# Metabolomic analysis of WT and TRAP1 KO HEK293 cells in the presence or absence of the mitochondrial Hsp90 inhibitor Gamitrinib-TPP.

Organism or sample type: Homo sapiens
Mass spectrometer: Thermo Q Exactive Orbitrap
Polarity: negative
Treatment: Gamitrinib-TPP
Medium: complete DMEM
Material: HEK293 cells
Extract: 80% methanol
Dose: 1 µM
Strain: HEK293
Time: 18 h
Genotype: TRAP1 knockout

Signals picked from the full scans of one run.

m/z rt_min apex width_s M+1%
184.002 13.29 3.4e5 17 -
143.108 13.31 4.6e5 9 -
230.991 13.36 7.2e5 18 -
114.020 13.36 6.1e5 9 -
133.014 13.38 5.0e7 17 5
141.017 13.38 4.3e6 26 -
115.004 13.38 2.4e6 21 4
168.991 13.38 7.3e5 19 4
272.948 13.38 3.6e5 19 -
146.046 13.47 5.9e5 5 -
316.954 13.47 3.8e5 18 -
78.959 13.49 1.0e6 15 -
236.988 13.51 3.5e5 19 -
565.050 13.55 4.2e6 14 17
259.022 13.55 1.1e6 15 7
357.000 13.55 3.7e5 14 9
505.989 13.57 8.3e6 17 13
587.982 13.57 5.8e5 17 25
263.475 13.59 1.8e6 17 21
426.023 13.59 1.3e6 15 11
293.486 13.59 9.8e5 15 23
217.003 13.59 4.4e5 26 8
252.491 13.59 3.3e5 15 -
146.046 13.61 5.4e5 8 -
174.041 13.61 4.7e5 8 -
254.913 13.64 4.4e6 34 -
236.903 13.64 5.9e5 31 -
394.846 13.64 4.3e5 48 12
374.847 13.68 4.8e5 27 15
314.880 13.70 2.2e6 30 -
402.995 13.72 1.3e6 17 12
96.970 13.79 8.1e6 31 -
175.036 13.85 4.7e6 14 6
89.024 13.85 3.4e6 34 -
132.030 13.85 1.8e6 14 4
135.945 13.85 9.5e5 27 3
152.986 13.85 5.8e5 17 -
141.017 13.88 4.6e6 59 -
174.947 13.90 5.7e6 34 -
252.924 13.96 2.8e6 54 -
234.914 13.96 1.4e6 55 -
330.902 13.96 1.1e6 37 14
312.891 13.96 9.7e5 35 -
348.912 13.96 4.1e5 39 15
246.062 13.98 4.1e5 24 10
272.000 14.01 2.1e6 17 6
369.977 14.01 3.5e5 17 -
146.046 14.03 4.7e5 48 6
611.150 14.07 2.6e6 13 26
305.069 14.09 2.1e6 13 23
97.041 14.09 6.3e5 353 -
262.963 14.12 2.2e6 24 2
184.986 14.16 1.6e7 20 4
340.940 14.16 1.0e6 20 10
226.942 14.18 1.6e6 17 2
288.960 14.18 6.3e5 17 6
366.937 14.18 5.7e5 17 11
282.963 14.18 4.6e5 17 -
244.953 14.20 6.2e5 17 -
370.979 14.20 3.7e5 13 10
89.024 14.25 3.3e6 17 -
96.970 14.29 5.5e6 20 -
489.077 14.31 1.9e6 12 16
143.108 14.31 4.8e5 336 -
443.017 14.35 5.7e5 16 16
461.028 14.38 6.4e5 13 16
303.084 14.40 1.5e7 14 12
401.061 14.40 3.7e6 13 12
285.073 14.40 2.5e6 14 12
607.177 14.40 4.3e5 12 24
141.017 14.44 4.7e6 21 -
114.020 14.44 6.5e5 336 -
174.947 14.46 3.5e6 14 -
168.981 14.49 7.8e5 17 -
261.073 14.51 2.6e6 12 9
471.066 14.55 6.5e5 11 16
401.051 14.55 5.7e5 8 10
247.057 14.57 8.5e5 13 9
96.970 14.60 4.3e6 13 -
322.930 14.60 5.7e5 24 -
96.960 14.62 6.8e6 8 -
174.938 14.64 2.1e6 8 -
88.988 14.64 1.2e6 26 2
89.024 14.66 3.3e6 28 -
244.952 14.66 2.6e6 21 2
166.975 14.68 7.7e6 18 4
78.959 14.68 1.4e6 17 -
334.958 14.68 9.8e5 12 6
216.919 14.68 3.5e5 18 -
264.943 14.70 5.5e6 12 4
176.927 14.70 7.5e5 12 -
216.910 14.70 4.7e5 13 -
98.956 14.70 3.8e5 20 -
96.960 14.73 7.9e6 14 -
194.928 14.73 4.0e6 11 -
174.938 14.73 2.4e6 12 -
194.937 14.73 9.1e5 18 -
196.923 14.73 3.6e5 11 -
402.995 14.79 5.3e5 18 -
482.962 14.81 1.8e6 17 9
252.915 14.81 7.5e5 21 -
251.962 14.81 4.2e5 16 20
270.926 14.84 1.6e6 25 -
348.903 14.84 6.6e5 25 17
141.017 14.86 4.6e6 11 -
138.971 14.86 8.5e5 17 -
96.970 14.92 3.8e6 28 -
135.945 14.92 5.1e5 16 -
174.947 14.95 4.3e6 81 -
254.913 14.97 6.0e5 21 -
423.126 15.08 6.1e5 16 16
481.978 15.10 5.5e5 18 11
141.017 15.12 5.1e6 9 -
294.994 15.12 5.7e5 30 6
191.020 15.16 4.2e7 25 7
372.971 15.16 7.7e5 24 13
111.009 15.19 1.1e6 26 6
173.009 15.23 1.4e6 17 7
129.019 15.23 5.8e5 18 5
193.024 15.23 5.5e5 25 -
96.970 15.25 3.3e6 12 -
409.110 15.25 3.3e5 17 17
189.041 15.27 1.3e6 16 7
141.017 15.32 5.1e6 26 -
338.989 15.32 7.1e5 37 7
96.970 15.45 3.2e6 119 -
422.088 15.60 6.0e5 14 18
304.079 15.62 9.8e5 14 11
252.924 15.73 2.4e6 59 -
234.914 15.73 1.1e6 58 -
330.902 15.73 8.7e5 54 16
312.891 15.73 7.6e5 53 -
141.017 15.76 5.2e6 7 -
146.046 15.76 7.1e5 20 5
135.945 15.80 5.3e5 55 -
348.912 15.82 3.7e5 55 -
521.984 15.89 3.3e5 21 16
141.017 16.06 5.4e6 29 -
89.024 16.06 3.4e6 8 -
196.895 16.06 3.6e5 36 -
248.024 16.26 1.9e6 25 9
204.034 16.26 8.7e5 25 -
89.025 16.28 3.4e6 12 -
154.948 16.35 3.4e5 62 -
145.098 16.41 4.0e6 29 7
319.064 16.41 9.9e5 32 9
210.932 16.46 5.0e5 70 -
208.935 16.50 1.2e6 68 -
227.102 16.50 4.0e5 30 11
89.024 16.55 3.4e6 7 -
154.948 16.57 3.5e5 25 -
141.017 16.63 5.4e6 33 -
89.024 16.66 3.4e6 15 -
154.948 16.85 3.4e5 54 -
89.024 16.90 3.2e6 14 -
141.017 16.94 5.3e6 8 -
173.104 16.96 2.6e6 27 7
255.108 16.96 3.5e5 29 10
89.024 16.98 3.5e6 16 -
87.020 16.98 5.0e5 437 -
194.906 17.33 1.1e7 46 -
272.883 17.33 2.5e6 42 -
195.906 17.33 1.6e6 46 8
192.911 17.33 5.2e5 43 -
273.883 17.33 4.8e5 43 6
196.903 17.33 4.5e5 42 -
350.861 17.33 3.8e5 51 22
320.062 17.44 1.4e7 18 13
302.052 17.44 3.7e6 18 12
116.929 17.44 2.3e6 46 -
342.044 17.44 7.8e5 17 12
89.024 17.55 3.3e6 13 -
141.017 17.64 5.9e6 42 -
112.937 17.75 3.9e5 20 -
154.948 17.77 3.4e5 22 -
89.025 18.05 3.3e6 15 -
154.948 18.10 3.6e5 5 -
174.955 18.10 3.2e5 209 -
89.025 18.12 3.3e6 11 -
232.979 18.12 1.0e6 213 -
232.925 18.12 6.1e5 90 -
135.945 18.25 4.8e5 83 -
154.948 18.36 3.3e5 19 -
141.017 18.38 6.2e6 49 -
89.025 18.43 3.4e6 19 -
89.025 18.54 3.2e6 9 -
406.903 18.65 6.7e5 113 -
75.009 18.87 6.2e5 370 3
173.958 18.89 4.8e5 204 -
89.025 18.94 3.4e6 19 -
121.031 18.94 5.2e5 416 -
141.017 18.96 6.5e6 30 -
221.025 18.96 9.6e5 155 -
179.014 18.96 8.0e5 153 5
141.017 20.63 7.2e5 6 5
117.020 20.63 7.1e5 6 5
133.014 20.63 6.6e5 6 -
384.972 20.63 5.0e5 6 7
75.009 20.63 4.4e5 7 2
98.025 20.65 4.0e5 7 5
384.972 20.74 7.9e5 6 7
141.017 20.74 5.7e5 6 5
172.958 20.74 3.6e5 6 -
141.017 20.90 7.0e5 7 -
96.970 20.90 6.2e5 11 -
155.002 20.90 5.5e5 11 -
384.972 20.90 3.7e5 7 -
172.958 20.90 3.2e5 10 -
172.958 21.13 6.9e5 15 -
141.017 21.13 6.8e5 23 4
98.025 21.27 2.3e6 4 4
75.009 21.27 1.3e6 6 3
107.025 21.27 5.2e5 4 -
96.009 21.27 5.0e5 13 -
84.009 21.27 4.6e5 5 -
155.002 21.27 4.3e5 7 2
72.993 21.27 3.6e5 4 -
86.025 21.27 3.6e5 4 -
106.041 21.29 9.2e5 4 -
99.020 21.29 5.7e5 5 -
95.025 21.29 4.8e5 4 -
122.036 21.29 4.2e5 4 -
91.030 21.29 3.2e5 4 5
165.986 21.31 7.1e6 5 -
117.019 21.36 1.1e6 6 -
133.014 21.36 1.1e6 5 -
114.020 21.36 6.0e5 6 4
111.020 21.36 5.7e5 6 5
134.036 21.36 5.7e5 4 6
125.036 21.36 5.5e5 4 -
137.036 21.36 5.3e5 4 8
136.052 21.36 4.5e5 4 -
182.964 21.36 3.5e5 18 -
141.031 21.36 3.4e5 5 6
148.052 21.36 3.4e5 6 -
116.035 21.36 3.4e5 13 4
100.999 21.36 3.3e5 9 -
138.031 21.36 3.3e5 4 -
124.015 21.36 3.2e5 5 -
75.009 21.38 1.8e6 10 -
106.041 21.38 9.5e5 6 -
109.041 21.38 7.1e5 5 6
113.036 21.38 5.6e5 6 4
72.993 21.38 4.9e5 9 -
103.004 21.38 4.8e5 13 4
90.010 21.38 3.9e5 4 3
88.988 21.38 3.9e5 9 -
93.009 21.38 3.6e5 8 4
88.004 21.38 3.3e5 13 -
165.986 21.42 8.9e6 8 -
83.025 21.42 1.9e6 4 -
134.036 21.48 6.0e5 9 -
137.036 21.48 5.0e5 9 -
166.989 21.48 3.7e5 14 -
106.041 21.50 4.6e5 5 -
97.041 21.50 3.3e5 5 -
152.047 21.55 3.3e5 9 -
